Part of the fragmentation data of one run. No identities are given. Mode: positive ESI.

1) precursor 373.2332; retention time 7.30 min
90.9772 61
91.9292 5
182.1986 5
327.1929 11
327.2274 100
328.2363 22
345.8937 5

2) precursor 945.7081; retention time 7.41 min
81.0710 8
87.0449 4
89.0608 4
95.0171 5
95.0865 16
121.1024 6
147.0488 6
173.9715 5
228.0154 4
260.7981 5
412.2639 4
877.7262 100
878.7291 67
879.7461 20

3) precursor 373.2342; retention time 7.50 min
85.0773 5
90.9771 67
111.1183 4
152.1402 4
170.0320 4
181.9698 4
226.1070 5
229.0039 5
327.1937 8
327.2267 100
328.2351 21

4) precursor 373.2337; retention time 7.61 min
80.9488 4
90.9771 72
102.0206 4
218.9542 4
234.9018 4
327.2270 100
328.2362 25
351.8584 4
373.2379 24

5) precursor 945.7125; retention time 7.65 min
81.0711 5
90.9777 5
95.0869 9
97.1027 4
109.1025 5
121.1028 4
262.3147 4
325.1658 4
359.0331 4
552.7391 4
572.3358 4
877.7233 100
878.7291 68
879.7488 16

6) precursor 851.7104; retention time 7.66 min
81.0710 14
83.0865 4
89.0610 5
91.0587 6
95.0869 6
109.1020 5
121.1025 6
287.9827 4
355.0757 4
575.5071 4
595.4717 5
597.4954 5
702.8443 4
851.7075 100

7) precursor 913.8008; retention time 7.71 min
77.0066 10
87.0455 30
89.0602 100
95.0164 68
117.0927 11
133.0877 48
145.0697 26
147.0492 89
177.1140 11
191.0758 23
195.0528 20
225.0455 12
299.0669 21
505.4109 24

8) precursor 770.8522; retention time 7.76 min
90.9771 34
158.9641 42
226.9514 100
227.9547 4
294.9386 7
362.9261 25
430.9135 13

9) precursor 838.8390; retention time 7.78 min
80.9493 3
89.0610 5
90.9772 33
95.0173 4
158.9641 45
216.9230 6
226.9213 3
226.9306 5
226.9514 100
227.9585 3
294.9395 8
296.8706 3
362.9264 26
430.9134 19

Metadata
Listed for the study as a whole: Homo sapiens, environmental samples
Instrument: Orbitrap (Q-Exactive)
Study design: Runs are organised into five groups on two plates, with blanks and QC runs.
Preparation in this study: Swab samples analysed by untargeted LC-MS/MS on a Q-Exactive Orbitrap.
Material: swab
